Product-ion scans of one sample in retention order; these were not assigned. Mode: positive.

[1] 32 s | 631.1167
dominant: 175.022 327.054
intermediate: 132.103 193.028 328.060 364.027 496.672 248.056 182.085 396.070 466.050 323.059 380.064 432.056 490.905 421.103 438.173
minor: 346.073 506.182 352.915 494.056 514.885 263.197 410.058 496.437 576.134 179.018 283.014

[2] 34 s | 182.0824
dominant: 165.053 136.075 182.080 123.043 119.048
intermediate: 91.054 147.043 166.060 159.969
minor: 97.968 95.047

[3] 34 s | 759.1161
dominant: 622.029 121.064 138.090
intermediate: 623.033 540.008
minor: 122.067 393.970 475.997

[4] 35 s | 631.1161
dominant: 175.022 327.052 193.036
intermediate: 174.999 476.000 508.006 468.012 136.078 221.000 349.023 413.941 474.125 298.112 464.128 262.995 390.034 270.031 272.856 506.972 189.041 255.057 260.043 318.072 460.919 451.099 462.996

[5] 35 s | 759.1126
dominant: 622.030 138.090 121.064
intermediate: 623.034
minor: 139.094 624.036 558.015

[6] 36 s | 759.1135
dominant: 622.029 138.091 121.064
intermediate: 623.034 540.007 624.034
minor: 139.093 558.016 122.068

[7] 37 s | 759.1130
dominant: 622.030 138.091 121.064
intermediate: 623.032
minor: 139.093 540.007 624.036

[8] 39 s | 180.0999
dominant: 180.101 145.065 163.079 136.072
intermediate: 165.055 151.082 97.963 133.062 139.964 165.079 121.061 157.969 146.069
minor: 123.041 91.051 124.043 137.078 136.095 137.961

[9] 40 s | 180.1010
dominant: 180.099 145.061 163.074
intermediate: 139.959 165.052 117.067 100.993 157.969 126.943 138.056 163.021 119.048 136.072 156.084 164.080
minor: 136.037 123.046 151.061 137.060

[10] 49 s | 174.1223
dominant: 174.125 84.959 171.969 144.927 104.956 155.071 104.067
intermediate: 137.095 154.967

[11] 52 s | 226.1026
dominant: 167.075 164.060 165.066 218.087 140.033 214.093 173.072 203.044 164.029 126.052 166.095 209.110 210.033 176.978 180.081 101.059 108.045 140.104 179.077 181.968 204.979 177.004 196.913

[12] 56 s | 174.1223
dominant: 174.122
intermediate: 86.959 94.073 122.012 123.015 156.972 90.957 133.078 155.033 156.062 128.065 88.950 172.135 137.956

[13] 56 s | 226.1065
dominant: 226.108
intermediate: 108.044 126.053 101.062
minor: 206.971 83.050 116.931 162.060 189.035 181.081 204.949 201.113 204.972 135.061 178.089 203.998 208.101 208.973 133.927 127.055 149.011 202.974

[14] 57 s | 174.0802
dominant: 174.082
intermediate: 104.071 90.900 137.088 153.962 83.049 129.062 157.096 146.959

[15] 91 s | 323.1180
dominant: 323.117
intermediate: 192.217 311.114 221.034 222.864 293.086 273.103 277.021 237.034 211.047 139.008 302.078 135.041 222.991 248.083 321.190 222.077 244.099 321.166 114.052 129.022 163.037 237.085 268.127 296.864 296.951 320.049 198.980

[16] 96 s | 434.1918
dominant: 434.190
intermediate: 140.068 272.141 323.150 322.112 357.189 263.819 432.241 165.099 272.121 202.927 220.093 314.866 374.100 430.928 151.093 209.080 303.951 261.048 116.964 273.963 290.040 418.166 201.077 182.128 246.922 272.021 298.114

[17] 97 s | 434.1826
dominant: 183.111 392.176 159.068 135.110 304.980 394.392 149.998 147.075 391.147 417.019 396.137 287.093 289.064 372.826 393.930 140.072 257.209 376.986 401.831 212.067 253.077 281.029 212.149 216.095 286.075 293.898 378.892 235.047

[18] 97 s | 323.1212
dominant: 323.120
intermediate: 289.110 210.990 223.074 321.169 161.024 242.092 204.104 155.967 109.102 321.238 75.018 206.114 281.042 160.961 193.002 308.152 206.089 265.109 207.082 280.892

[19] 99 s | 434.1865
dominant: 434.189
intermediate: 169.099 240.168 177.085 306.132 252.084 192.100 395.027 416.159 364.000 180.152 259.069 281.022 291.184 387.995 391.236 128.023 215.034 415.203 203.058 393.188
minor: 223.162 418.847 151.086 227.015 234.072 357.093 418.156

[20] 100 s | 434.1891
dominant: 434.185
intermediate: 215.082 374.164 333.014 404.317 167.118 349.899 419.155 232.926 272.142 196.095 409.845 127.086 138.116 396.359 161.989 364.992 193.047 356.160 415.207 126.925 280.100 136.961 169.098 335.193 432.132 276.091 286.112

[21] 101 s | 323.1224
dominant: 323.122
intermediate: 206.101 266.030 220.158 286.164 187.145 160.079 224.130 230.094 277.006 180.090 193.007 252.992 182.057 233.109 287.105 302.039
minor: 226.066 226.118 290.890 303.027 191.115 321.239 256.904 276.104 321.153 238.897

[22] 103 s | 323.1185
dominant: 323.120
intermediate: 233.070 146.031 255.972 306.132 312.036 136.040 321.140 294.024 223.062 232.027 252.034 99.042 112.049 171.138 307.131 153.097 171.029 223.007 276.123

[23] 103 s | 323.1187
dominant: 323.122
intermediate: 127.039 272.036 138.899 289.110 291.112 110.065 250.106 115.077 307.130 150.021 172.107 276.105 305.065 308.149 321.122 240.892 107.047 228.069 204.069 288.122
minor: 246.917 320.023

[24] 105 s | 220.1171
dominant: 220.120 90.056 124.075
intermediate: 202.099 149.063 132.958 83.048 85.060 155.970 135.043 174.050 198.121 160.938 98.020 201.857 113.056 184.098 176.103 209.092

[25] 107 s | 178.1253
dominant: 119.047 120.056 150.010 105.068 129.065 113.937 134.058 134.094 155.961
intermediate: 117.933 124.081 91.056

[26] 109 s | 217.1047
dominant: 217.103
intermediate: 130.048 148.059 84.046 143.966
minor: 149.062 82.947 178.021 180.075 194.009 196.039 135.117 209.007 129.065 175.024 193.939 112.985 160.074 200.098

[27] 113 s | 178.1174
dominant: 178.121 119.047
minor: 161.111 167.011 161.054 116.966 106.064 91.053 124.110 149.996 76.021 175.118

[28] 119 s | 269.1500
dominant: 269.148
intermediate: 252.089 205.019 169.093 254.022 162.078 168.068 140.065
minor: 81.032 151.120 176.073 233.909 231.011 250.140 123.050 160.078 207.111 217.106 121.075 163.091 181.055 235.108 90.048 152.061 211.059 102.970 237.126 247.049

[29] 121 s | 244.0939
dominant: 244.095
intermediate: 123.047 233.070 216.057 198.149 225.161 231.148 85.029 192.060 209.108 224.117 226.174 124.063 196.923 227.024 197.050 199.085 226.074 229.109
minor: 150.088 116.071 151.110 173.112

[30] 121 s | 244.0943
dominant: 244.095
intermediate: 123.041 108.043 179.063 202.975 130.056 154.060 221.060 86.099 197.082 202.101 204.118 203.929 226.107 242.281 95.046 152.120 185.075
minor: 101.968 139.010 216.122

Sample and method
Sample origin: Homo sapiens
Acquired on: maXis impact HD
Sample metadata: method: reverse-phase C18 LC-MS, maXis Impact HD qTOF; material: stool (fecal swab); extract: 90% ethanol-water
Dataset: American Gut Phase 1 - Metabolomics
